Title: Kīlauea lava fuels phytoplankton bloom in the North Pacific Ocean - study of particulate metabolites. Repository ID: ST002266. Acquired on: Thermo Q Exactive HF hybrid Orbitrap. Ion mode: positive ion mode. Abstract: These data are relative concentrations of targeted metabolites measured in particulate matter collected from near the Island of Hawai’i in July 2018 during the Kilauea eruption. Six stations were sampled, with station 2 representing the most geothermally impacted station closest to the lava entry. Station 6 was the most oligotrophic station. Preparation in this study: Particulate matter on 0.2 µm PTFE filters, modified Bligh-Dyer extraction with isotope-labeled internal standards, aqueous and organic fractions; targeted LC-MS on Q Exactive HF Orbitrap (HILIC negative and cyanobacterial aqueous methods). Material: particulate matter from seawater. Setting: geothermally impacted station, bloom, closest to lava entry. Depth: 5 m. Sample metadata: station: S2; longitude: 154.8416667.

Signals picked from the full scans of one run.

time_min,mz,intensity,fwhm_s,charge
0.52,123.0406,1.4e7,1,-
0.52,111.0206,2.7e6,1,-
0.52,94.0456,2.7e6,1,-
0.52,143.0037,1.8e6,1,-
0.53,113.9640,9.4e6,4,-
0.53,158.9614,7.6e6,3,1
0.53,154.9903,4.3e6,4,1
0.53,171.9930,3.4e6,3,1
0.53,172.9564,2.7e6,4,-
0.53,148.9771,2.0e6,3,1
0.53,186.9563,1.9e6,3,-
0.53,131.9744,1.5e6,3,-
0.53,200.9723,9.7e5,2,-
0.53,199.9881,2.6e6,3,1
0.53,118.0865,2.5e6,4,-
0.53,176.9720,1.5e6,3,1
0.53,169.9774,1.4e6,3,-
0.53,145.0353,1.1e6,4,1
0.55,194.1177,9.7e5,4,-
0.57,118.0654,1.7e6,5,-
0.57,212.0741,1.5e6,4,1
0.57,100.0762,1.1e6,4,1
0.57,94.0060,1.1e6,4,-
0.57,143.0396,2.9e6,3,1
0.57,158.0029,2.7e6,3,-
0.57,120.0238,2.6e6,3,-
0.57,130.0081,1.5e6,2,-
0.57,93.0220,1.0e6,4,-
0.58,182.0331,2.7e6,2,-
0.58,159.0172,2.6e6,2,-
0.58,143.0038,1.8e6,2,-
0.58,161.0143,1.0e6,1,-
0.59,265.0159,2.6e7,2,1
0.59,241.9999,1.8e7,2,1
0.59,211.0038,1.2e7,2,2
0.59,212.0025,4.5e6,2,2
0.59,218.9926,3.6e6,2,2
0.59,223.9892,2.7e6,1,-
0.59,200.4946,2.2e6,2,-
0.59,218.9839,1.7e6,1,-
0.59,327.9626,1.6e6,1,-
0.59,168.0255,1.1e6,2,-
0.59,219.9913,9.8e5,2,-
0.59,186.9714,9.2e5,2,-
0.59,151.0354,3.4e8,3,1
0.59,128.0195,1.2e8,3,1
0.59,110.0091,5.9e7,2,1
0.59,152.0362,4.3e7,3,1
0.59,125.9865,3.4e7,3,1
0.59,167.0129,3.2e7,2,1
0.59,152.0385,1.7e7,3,1
0.59,154.5138,1.7e7,1,-
0.59,129.0203,1.5e7,3,1
0.59,143.9969,1.1e7,2,-
0.59,192.0620,1.0e7,3,1
0.59,175.0272,9.1e6,1,-
0.59,169.0460,8.3e6,3,1
0.59,146.0300,6.9e6,3,1
0.59,111.0099,6.9e6,2,-
0.59,199.4959,6.7e6,2,2
0.59,259.4644,5.5e6,2,-
0.59,260.4629,3.8e6,2,2
0.59,267.4531,3.3e6,2,2
0.59,259.9648,3.3e6,2,-
0.59,190.4905,2.8e6,2,2
0.59,198.4793,2.5e6,2,-
0.59,273.4618,2.4e6,2,2
0.59,187.9879,2.0e6,1,-
0.59,165.0510,2.0e6,2,-
0.59,207.4847,1.9e6,2,-
0.59,268.4517,1.6e6,3,-
0.59,102.9708,1.5e6,3,-
0.59,351.9547,1.4e6,2,-
0.59,105.0038,1.3e6,3,-
0.59,247.9564,1.2e6,2,-
0.59,193.0629,1.2e6,3,-
0.59,281.4506,1.2e6,4,-
0.59,352.4526,1.2e6,2,2
0.59,311.6171,1.2e6,2,3
0.59,156.0142,1.1e6,3,-
0.59,274.4603,1.1e6,1,-
0.59,195.9766,1.1e6,2,-
0.59,339.9461,1.1e6,1,-
0.59,109.5610,1.1e6,3,-
0.59,191.4892,1.1e6,2,-
0.59,114.4978,1.0e6,2,-
0.59,208.0396,9.7e5,2,-
0.60,164.0670,5.8e7,3,1
0.60,124.0414,5.8e7,3,1
0.60,100.0249,5.2e7,3,1
0.60,101.0257,7.7e6,3,-
0.60,165.0679,6.8e6,3,1
0.60,270.9723,6.1e6,3,1
0.60,180.0731,5.2e6,3,2
0.60,103.0508,4.9e6,3,-
0.60,91.5429,2.3e6,3,-
0.60,262.0499,2.3e6,3,-
0.60,351.4541,1.7e6,2,-
0.60,278.9613,1.6e6,2,-
0.60,316.9432,1.4e6,2,-
